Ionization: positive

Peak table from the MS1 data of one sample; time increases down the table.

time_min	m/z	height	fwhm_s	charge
16.12	114.019	1.6e1	3	-
16.12	626.584	1.1e1	4	-
16.13	538.538	3.1e1	5	-
16.13	636.648	3.0e1	5	-
16.13	746.585	8.9e0	4	-
16.13	500.519	8.1e0	3	-
16.13	117.963	1.0e1	5	-
16.13	149.019	8.1e0	6	-
16.14	564.553	3.6e1	5	-
16.14	157.084	1.4e1	8	-
16.14	927.250	1.2e1	5	-
16.15	102.132	2.8e1	5	-
16.16	284.916	3.3e1	6	-
16.16	576.560	2.7e1	7	-
16.16	182.188	1.8e1	5	-
16.16	101.505	1.4e1	7	-
16.16	506.467	1.0e1	6	-
16.16	181.996	1.0e1	3	-
16.16	487.357	9.9e0	3	-
16.17	522.518	2.1e1	6	-
16.17	539.531	1.6e1	4	-
16.17	114.015	1.1e1	6	-
16.17	109.518	7.1e0	4	-
16.18	319.304	3.3e1	4	-
16.18	339.352	2.0e1	8	-
16.18	579.558	1.9e1	7	-
16.18	136.029	1.1e1	5	-
16.19	245.886	2.4e1	7	-
16.19	567.575	2.0e1	7	-
16.19	560.513	1.8e1	3	-
16.19	224.988	1.1e1	3	-
16.19	592.585	3.4e1	10	-
16.19	619.611	1.7e1	6	-
16.19	520.488	1.5e1	4	-
16.19	112.086	9.1e0	4	-
16.19	570.618	9.1e0	3	-
16.20	588.555	1.6e1	4	-
16.21	384.359	6.1e0	6	-
16.22	552.549	3.5e1	4	-
16.22	550.531	2.9e1	3	-
16.22	581.580	1.9e1	5	-
16.22	185.985	7.5e0	5	-
16.22	109.518	7.1e0	4	-
16.23	616.608	1.9e1	5	-
16.23	514.520	9.3e0	5	-
16.23	167.986	7.1e0	5	-
16.24	273.168	2.5e1	7	-
16.24	538.536	2.5e1	3	-
16.24	632.610	2.2e1	7	-
16.24	579.577	1.9e1	7	-
16.24	496.483	1.6e1	6	-
16.24	577.567	1.3e1	3	-
16.24	112.115	8.1e0	4	-
16.24	157.081	7.6e0	4	-
16.24	574.540	1.9e1	11	-
16.24	105.955	1.5e1	8	-
16.25	102.130	3.0e1	9	-
16.25	633.152	1.6e1	3	-
16.25	607.613	1.5e1	5	-
16.25	555.565	1.3e1	4	-
16.25	672.655	8.1e0	3	-
16.25	667.705	7.1e0	4	-
16.26	548.532	1.6e1	6	-
16.27	284.910	2.7e1	9	-
16.27	575.539	1.4e1	7	-
16.27	583.603	1.4e1	7	-
16.27	331.220	6.7e0	6	-
16.28	566.569	3.4e1	4	-
16.28	241.890	3.2e1	11	-
16.28	590.575	3.0e1	7	-
16.28	646.636	1.8e1	4	-
16.28	110.520	1.2e1	8	-
16.28	170.105	1.2e1	3	-
16.29	608.623	2.6e1	5	1
16.29	100.009	2.0e1	4	-
16.29	577.556	1.1e1	5	-
16.29	147.938	9.9e0	6	-
16.30	580.582	3.4e1	9	-
16.30	568.574	3.2e1	8	-
16.30	536.514	2.8e1	7	-
16.30	593.593	1.5e1	12	-
16.30	115.969	1.0e1	7	-
16.30	573.544	9.1e0	5	-
16.30	200.993	8.1e0	5	-
16.30	578.566	3.0e1	12	-
16.30	554.571	2.4e1	8	-
16.30	927.271	1.8e1	5	-
16.30	658.630	1.1e1	3	-
16.31	606.599	2.7e1	8	-
16.31	632.625	2.2e1	4	-
16.31	930.238	1.0e1	5	1
16.31	533.493	9.4e0	4	-
16.31	171.154	7.1e0	4	-
16.32	615.586	1.4e1	3	-
16.32	546.504	1.1e1	6	-
16.32	149.021	1.0e1	6	-
16.32	600.556	8.1e0	4	-
16.33	140.960	1.6e1	4	-
16.33	660.648	1.4e1	7	-
16.33	546.522	1.0e1	6	-
16.34	662.653	1.8e1	5	-
16.34	591.575	1.2e1	3	-
16.35	399.318	1.7e1	5	-
16.35	522.512	1.5e1	3	-
16.35	136.024	1.3e1	5	-
16.35	650.654	1.1e1	4	-
16.35	114.015	9.1e0	7	-
16.35	526.534	2.1e1	6	-
16.35	113.965	2.0e1	14	-
16.35	607.599	1.9e1	4	-
16.35	224.992	1.2e1	5	-
16.36	608.611	2.9e1	4	-
16.36	568.583	2.8e1	11	-
16.36	616.577	2.4e1	12	-
16.36	924.250	1.2e1	5	-
16.36	341.935	9.1e0	4	-
16.36	393.298	8.1e0	4	-
16.36	110.519	7.2e0	3	-
16.37	538.536	2.7e1	6	-
16.37	620.602	2.5e1	9	-
16.37	520.487	1.5e1	3	-
16.37	549.522	1.1e1	6	-
16.37	142.097	1.1e1	4	-
16.38	145.954	2.2e1	5	-
16.38	553.562	1.5e1	6	-
16.39	594.605	3.5e1	17	-
16.39	604.588	2.8e1	6	-
16.39	482.471	1.2e1	5	-
16.39	112.089	1.2e1	10	-
16.39	688.658	1.0e1	5	-
16.39	715.196	1.0e1	4	-
16.40	524.519	2.8e1	9	-
16.40	634.625	2.0e1	3	-
16.40	660.631	1.6e1	4	-
16.40	451.787	1.0e1	5	-
16.41	578.566	3.0e1	3	-
16.41	592.582	2.8e1	7	-
16.41	605.600	1.3e1	4	-
16.41	666.679	9.1e0	4	-
16.41	837.590	8.1e0	3	-
16.42	596.617	2.2e1	3	-
16.42	105.954	1.9e1	4	-
16.42	636.652	1.8e1	7	-
16.42	546.508	9.1e0	4	-
16.42	115.964	8.1e0	3	-
16.43	140.994	3.3e1	4	-
16.43	355.074	2.7e1	3	-
16.43	532.507	1.5e1	5	-
16.43	617.580	1.5e1	4	-
16.44	593.174	3.6e1	4	-
16.44	632.619	1.8e1	4	-
16.44	245.887	1.7e1	6	-
16.44	574.534	1.6e1	5	-
16.44	215.129	1.4e1	8	-
16.44	793.587	1.3e1	6	-
16.44	537.507	1.2e1	4	-
16.44	690.693	9.1e0	3	-
16.44	170.987	9.1e0	4	-
16.44	159.971	9.1e0	3	-
16.45	112.517	1.6e1	9	-
16.45	572.526	1.1e1	4	-
16.45	614.770	9.9e0	4	-
16.45	657.228	8.1e0	7	-
16.46	655.218	3.8e1	5	-
16.46	539.553	1.3e1	7	-
16.46	636.205	9.1e0	4	-
16.46	102.129	2.7e1	12	-
16.46	595.161	2.1e1	8	-
16.46	612.744	1.9e1	4	-
16.46	510.517	1.6e1	6	-
16.47	564.545	2.7e1	5	-
16.47	443.338	1.8e1	12	-
16.47	149.026	1.4e1	4	-
16.47	165.991	1.0e1	9	-
16.47	495.810	1.0e1	4	-
16.48	140.996	3.4e1	7	-
16.48	642.233	1.6e1	4	-
16.48	142.961	9.5e0	6	-
16.49	618.598	3.2e1	2	-
16.49	284.917	1.9e1	6	-
16.49	637.217	5.1e0	5	-
16.50	548.531	1.2e1	4	-
16.51	662.694	1.1e1	7	-
16.51	633.117	1.0e1	4	-
16.51	606.607	2.7e1	3	-
16.51	562.534	2.6e1	5	-
16.51	136.025	1.0e1	7	-
16.52	596.612	2.1e1	3	-
16.52	540.557	1.8e1	4	-
16.52	114.014	4.1e0	5	-
16.53	582.607	2.7e1	7	-
16.53	129.994	1.2e1	8	-
16.54	632.628	2.0e1	8	-
16.54	510.496	2.0e1	6	-
16.54	636.642	1.9e1	5	-
16.54	149.022	1.0e1	5	-
16.54	163.989	1.0e1	7	-
16.54	547.494	9.1e0	7	-
16.55	576.559	2.1e1	3	-
16.55	540.544	2.1e1	6	-
